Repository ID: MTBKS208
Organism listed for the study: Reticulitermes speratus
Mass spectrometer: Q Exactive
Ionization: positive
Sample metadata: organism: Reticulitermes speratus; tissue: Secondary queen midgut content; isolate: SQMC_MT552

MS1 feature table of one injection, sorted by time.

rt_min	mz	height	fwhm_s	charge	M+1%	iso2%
21.10	384.838	2.2e4	70	-	-	-
21.12	304.266	4.0e4	31	-	-	-
21.12	555.354	2.9e4	18	-	-	-
21.15	562.351	4.9e4	9	-	-	-
21.15	377.018	3.2e4	8	-	-	-
21.18	335.222	2.1e4	35	-	-	-
21.22	373.963	3.0e4	194	-	-	-
21.22	260.154	2.3e4	26	-	-	-
21.24	628.195	1.2e5	14	1	65	44
21.24	328.915	3.9e4	28	-	-	-
21.24	476.307	2.4e4	64	-	-	-
21.28	330.916	3.2e4	65	-	-	-
21.28	256.263	2.6e4	29	-	-	-
21.28	432.384	2.4e4	13	-	-	-
21.30	238.064	4.6e4	55	-	-	-
21.33	637.427	2.9e4	17	-	-	-
21.33	653.415	2.6e4	46	-	-	-
21.35	430.243	2.5e4	30	-	-	-
21.38	334.310	9.8e4	12	-	-	-
21.38	269.063	5.1e4	70	-	-	-
21.38	243.043	2.8e4	36	-	-	-
21.38	321.206	2.4e4	178	-	-	-
21.40	395.220	6.2e4	12	1	30	36
21.40	452.269	6.2e4	12	-	-	-
21.40	393.220	5.9e4	10	-	-	-
21.40	589.249	4.6e4	10	-	-	-
21.40	419.330	2.3e4	10	-	-	-
21.43	636.424	6.2e4	24	-	-	-
21.43	458.399	4.7e4	38	-	-	-
21.43	455.256	3.3e4	10	-	-	-
21.43	428.295	3.2e4	10	-	-	-
21.43	480.234	3.2e4	9	-	-	-
21.43	411.242	3.2e4	10	-	-	-
21.43	571.226	2.7e4	9	-	-	-
21.43	430.274	2.6e4	6	-	-	-
21.43	365.867	2.4e4	49	-	-	-
21.43	469.306	2.4e4	9	-	-	-
21.43	241.122	2.3e4	31	-	-	-
21.46	332.279	5.9e4	20	-	-	-
21.46	242.211	3.3e4	9	-	-	-
21.46	723.361	2.6e4	42	-	-	-
21.50	681.254	2.3e4	30	-	-	-
21.50	687.202	2.2e4	30	-	-	-
21.52	247.943	2.4e4	95	-	-	-
21.56	329.918	2.1e4	80	-	-	-
21.58	249.185	2.2e4	137	-	-	-
21.61	488.431	3.0e4	8	-	-	-
21.61	227.016	2.5e4	20	-	-	-
21.64	267.009	2.5e4	62	-	-	-
21.68	339.904	5.4e4	84	-	-	-
21.68	512.330	3.0e4	39	-	-	-
21.68	361.994	2.3e4	36	-	-	-
21.68	354.880	2.2e4	60	-	-	-
21.74	960.596	2.8e4	50	-	-	-
21.74	345.131	2.2e4	36	-	-	-
21.74	513.842	2.2e4	9	-	-	-
21.74	297.082	2.2e4	49	-	-	-
21.77	304.230	3.8e4	39	-	-	-
21.79	388.857	2.2e4	8	-	-	-
21.82	286.927	2.5e4	55	-	-	-
21.82	480.234	2.5e4	20	-	-	-
21.88	304.267	4.1e4	23	-	-	-
21.88	274.018	2.1e4	31	-	-	-
21.90	348.072	2.2e4	10	-	-	-
21.99	635.497	3.8e4	7	-	-	-
21.99	380.017	2.7e4	37	-	-	-
21.99	458.384	2.6e4	95	-	-	-
21.99	687.203	2.2e4	23	-	-	-
22.02	584.431	5.2e4	37	-	-	-
22.05	266.199	2.2e4	17	-	-	-
22.10	327.337	4.8e4	10	-	-	-
22.10	658.510	2.5e4	95	-	-	-
22.10	605.361	2.4e4	30	-	-	-
22.13	378.209	6.4e4	11	-	-	-
22.13	396.232	6.1e4	11	-	-	-
22.13	486.379	5.3e4	29	-	-	-
22.13	585.435	2.6e4	30	-	-	-
22.13	395.277	2.6e4	64	-	-	-
22.13	447.230	2.4e4	36	-	-	-
22.13	303.217	2.3e4	41	-	-	-
22.13	382.205	2.2e4	8	-	-	-
22.16	437.259	1.1e5	11	-	-	-
22.16	473.342	1.1e5	10	1	36	-
22.16	473.158	2.7e4	9	-	-	-
22.16	489.132	2.3e4	9	-	-	-
22.19	380.209	5.9e4	11	-	-	-
22.19	502.410	2.6e4	36	-	-	-
22.21	295.149	3.0e4	22	-	-	-
22.23	379.098	2.6e4	110	-	-	-
22.23	251.047	2.2e4	75	-	-	-
22.26	677.434	3.8e4	7	-	-	-
22.26	565.363	2.6e4	25	-	-	-
22.29	305.216	2.9e4	28	-	-	-
22.29	285.154	2.5e4	98	-	-	-
22.29	384.838	2.4e4	93	-	-	-
22.29	275.938	2.3e4	127	-	-	-
22.29	241.204	2.3e4	27	-	-	-
22.32	969.321	5.5e4	8	1	77	-
22.32	916.412	2.8e4	8	-	-	-
22.32	784.491	2.5e4	23	-	-	-
22.32	637.970	2.5e4	10	-	-	-
22.32	255.232	2.5e4	27	-	-	-
22.35	239.164	2.2e4	60	-	-	-
22.39	310.977	2.3e4	27	-	-	-
22.42	570.458	2.5e4	111	-	-	-
22.42	318.227	2.3e4	95	-	-	-
22.46	315.141	2.4e4	24	-	-	-
22.46	296.971	2.3e4	55	-	-	-
22.46	615.957	2.3e4	13	-	-	-
22.46	308.013	2.3e4	61	-	-	-
22.46	281.100	2.1e4	49	-	-	-
22.49	323.932	2.8e4	106	-	-	-
22.49	480.234	2.1e4	15	-	-	-
22.51	401.764	3.1e4	36	-	-	-
22.51	288.993	2.4e4	24	-	-	-
22.53	355.284	2.7e4	95	-	-	-
22.53	273.095	2.7e4	63	-	-	-
22.53	828.516	2.2e4	39	-	-	-
22.56	242.211	4.0e4	12	-	-	-
22.56	422.290	2.3e4	30	-	-	-
22.56	258.206	2.3e4	7	-	-	-
22.63	477.223	3.2e4	90	-	-	-
22.66	401.342	2.8e4	6	-	-	-
22.66	533.382	2.5e4	17	-	-	-
22.69	382.839	2.8e4	71	-	-	-
22.69	226.012	2.6e4	60	-	-	-
22.69	304.194	2.2e4	14	-	-	-
22.69	309.164	2.1e4	16	-	-	-
22.73	362.991	8.6e4	36	-	-	-
22.73	369.428	3.0e4	23	-	-	-
22.73	391.258	2.9e4	18	-	-	-
22.73	681.254	2.9e4	54	-	-	-
22.76	454.293	6.7e4	27	1	27	-
22.76	528.426	6.0e4	31	1	43	-
22.76	422.326	3.8e4	32	-	-	-
22.76	336.909	3.1e4	25	-	-	-
22.76	571.429	3.1e4	19	-	-	-
22.76	676.298	2.8e4	110	-	-	-
22.76	550.259	2.2e4	9	-	-	-
22.79	368.425	7.1e4	29	-	-	-
22.79	310.310	3.1e4	16	-	-	-
22.79	372.883	2.2e4	122	-	-	-
22.82	373.901	2.7e4	39	-	-	-
22.82	303.217	2.2e4	9	-	-	-
22.85	658.511	2.7e4	18	-	-	-
22.85	246.170	2.4e4	103	-	-	-
22.85	238.015	2.2e4	98	-	-	-
22.87	458.399	4.4e4	44	-	-	-
22.87	311.946	2.9e4	146	-	-	-
22.89	476.307	2.9e4	70	-	-	-
22.93	549.416	5.5e4	12	2	47	-
22.93	512.331	3.0e4	56	-	-	-
22.93	653.415	2.6e4	66	-	-	-
22.93	676.298	2.2e4	29	-	-	-
22.93	549.355	2.1e4	12	-	-	-
22.96	742.445	5.7e4	10	1	32	-
22.96	321.247	4.2e4	70	-	-	-
22.98	242.035	1.0e5	21	-	-	-
22.98	294.149	9.3e4	25	-	-	-
22.98	393.066	7.4e4	7	-	-	-
22.98	571.905	6.9e4	10	-	-	-
22.98	350.982	6.9e4	11	-	-	-
22.98	276.121	4.4e4	7	-	-	-
22.98	377.019	4.3e4	11	-	-	-
22.98	262.069	2.5e4	186	-	-	-
22.98	392.994	2.5e4	63	-	-	-
22.98	247.086	2.4e4	39	-	-	-
23.01	551.490	4.0e4	9	-	-	-
23.01	412.342	3.3e4	13	-	-	-
23.05	345.940	2.4e4	55	-	-	-
23.07	512.395	4.2e4	9	-	-	-
23.07	379.249	3.4e4	45	-	-	-
23.07	255.232	2.1e4	23	-	-	-
23.11	381.384	3.6e4	11	-	-	-
23.11	702.537	2.6e4	33	-	-	-
23.14	374.282	1.1e5	11	1	25	-
23.14	353.353	1.0e5	11	1	29	-
23.14	350.060	4.0e4	253	-	-	-
23.14	527.403	3.5e4	19	-	-	-
23.14	358.308	3.3e4	11	-	-	-
23.14	274.018	2.2e4	23	-	-	-
23.17	491.457	1.2e5	11	1	31	-
23.17	605.487	4.3e4	7	-	-	-
23.17	299.258	2.5e4	27	-	-	-
23.17	279.032	2.2e4	79	-	-	-
23.20	239.201	3.3e4	12	-	-	-
23.20	292.028	2.1e4	67	-	-	-
23.20	308.890	2.1e4	12	-	-	-
23.23	459.416	9.2e4	9	1	28	-
23.23	254.211	7.7e4	10	-	-	-
23.23	272.222	4.7e4	9	-	-	-
23.26	416.374	2.2e4	11	-	-	-
23.26	286.927	2.2e4	18	-	-	-
23.29	505.390	5.0e4	9	2	54	-
23.29	409.271	4.3e4	14	-	-	-
23.29	622.444	4.0e4	21	-	-	-
23.35	478.178	9.1e4	10	1	33	27
23.35	330.977	4.1e4	16	-	-	-
23.35	723.360	2.5e4	21	-	-	-
23.35	917.570	2.1e4	13	-	-	-
